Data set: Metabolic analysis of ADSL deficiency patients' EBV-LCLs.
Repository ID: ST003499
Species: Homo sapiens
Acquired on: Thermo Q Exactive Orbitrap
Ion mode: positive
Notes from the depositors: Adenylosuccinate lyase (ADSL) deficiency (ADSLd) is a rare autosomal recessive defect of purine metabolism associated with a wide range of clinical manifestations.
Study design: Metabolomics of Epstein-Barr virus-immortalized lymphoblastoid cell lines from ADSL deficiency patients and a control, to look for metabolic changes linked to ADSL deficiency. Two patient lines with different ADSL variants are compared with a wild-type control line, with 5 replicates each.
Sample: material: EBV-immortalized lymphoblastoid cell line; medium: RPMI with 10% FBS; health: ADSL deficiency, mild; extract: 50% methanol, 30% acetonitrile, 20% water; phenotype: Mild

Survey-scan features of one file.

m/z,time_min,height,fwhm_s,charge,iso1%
127.021,9.27,3.4e5,15,-,-
189.030,9.27,3.1e5,19,-,-
140.011,9.27,2.4e5,184,-,-
441.997,9.27,1.9e5,21,-,-
382.201,9.27,1.8e5,28,-,-
127.019,9.27,1.8e5,15,-,-
139.050,9.27,1.6e5,7,-,-
253.032,9.27,1.6e5,14,-,-
670.044,9.27,1.3e5,9,-,-
464.636,9.27,1.3e5,5,-,-
217.118,9.27,1.2e5,45,-,-
421.599,9.27,9.0e4,6,-,-
295.000,9.29,3.2e5,21,-,-
359.092,9.29,2.7e5,15,-,-
212.064,9.29,2.3e5,9,-,-
126.008,9.29,2.1e5,6,-,-
273.018,9.29,1.8e5,16,-,-
229.118,9.29,1.7e5,112,-,-
149.100,9.29,1.2e5,35,-,-
527.143,9.29,8.1e4,11,-,-
171.120,9.29,7.9e4,12,-,-
348.029,9.29,7.8e4,25,-,-
101.107,9.29,7.3e4,21,-,-
337.177,9.29,7.2e4,30,-,-
196.064,9.31,1.7e5,12,-,-
212.109,9.31,1.6e5,59,-,-
545.030,9.31,1.6e5,16,-,-
246.022,9.31,1.3e5,16,-,-
126.037,9.31,1.2e5,14,-,-
150.000,9.31,1.1e5,18,-,-
171.137,9.31,7.4e4,11,-,-
273.167,9.33,1.5e5,7,-,-
154.086,9.33,1.4e5,19,-,-
215.103,9.33,1.4e5,10,-,-
113.071,9.33,1.3e5,12,-,-
298.097,9.33,1.3e5,90,-,-
402.128,9.33,1.3e5,20,-,-
463.979,9.33,1.1e5,24,-,-
174.076,9.33,9.9e4,24,-,-
251.164,9.33,9.8e4,7,-,-
218.110,9.33,8.9e4,25,-,-
118.082,9.33,8.4e4,16,-,-
118.091,9.33,8.1e4,26,-,-
128.107,9.33,7.4e4,12,-,-
98.984,9.36,3.2e5,16,-,-
127.050,9.36,2.5e5,96,-,-
146.081,9.36,2.3e5,118,-,-
147.984,9.36,1.5e5,120,-,-
169.097,9.36,1.2e5,41,-,-
528.069,9.36,1.1e5,7,-,-
200.128,9.36,9.4e4,16,-,-
267.159,9.36,7.4e4,27,-,-
381.074,9.38,3.4e5,28,-,-
145.097,9.38,2.7e5,189,-,-
356.975,9.38,1.3e5,5,-,-
212.061,9.38,1.2e5,6,-,-
413.119,9.38,8.4e4,10,-,-
220.182,9.38,8.3e4,17,-,-
316.982,9.40,3.2e5,28,-,-
176.092,9.40,3.0e5,34,-,-
275.950,9.40,1.2e5,9,-,-
520.332,9.40,8.1e4,19,-,-
340.122,9.40,7.6e4,12,-,-
226.068,9.42,1.2e5,19,-,-
146.092,9.42,1.0e5,35,-,-
128.082,9.42,7.7e4,15,-,-
273.134,9.42,7.3e4,8,-,-
288.253,9.42,7.1e4,17,-,-
204.087,9.44,2.1e5,88,-,-
212.011,9.44,1.2e5,20,-,-
401.247,9.44,8.3e4,17,-,-
132.060,9.46,7.1e5,11,-,-
132.050,9.46,6.0e5,6,-,-
215.094,9.46,2.6e5,39,-,-
132.023,9.46,2.5e5,9,-,-
132.045,9.46,1.5e5,10,-,-
191.103,9.46,1.4e5,14,-,-
236.081,9.46,1.0e5,31,-,-
235.169,9.46,9.8e4,11,-,-
461.138,9.46,9.4e4,16,-,-
323.026,9.48,2.3e5,9,-,-
187.108,9.48,1.9e5,36,-,-
332.999,9.48,1.8e5,106,-,-
167.107,9.48,1.5e5,10,-,-
217.070,9.48,1.2e5,9,-,-
335.095,9.48,1.1e5,9,-,-
339.621,9.50,3.3e5,14,-,-
325.143,9.50,2.2e5,14,-,-
391.284,9.50,1.8e5,7,-,-
447.160,9.50,1.5e5,12,-,-
154.048,9.50,1.3e5,11,-,-
252.048,9.50,1.1e5,10,-,-
173.092,9.52,4.4e5,21,-,-
427.154,9.52,2.2e5,19,-,-
244.118,9.52,1.5e5,32,-,-
249.144,9.52,1.3e5,9,-,-
281.993,9.52,1.2e5,12,-,-
145.134,9.52,1.1e5,29,-,-
212.179,9.52,9.7e4,24,-,-
194.102,9.54,4.8e5,34,-,-
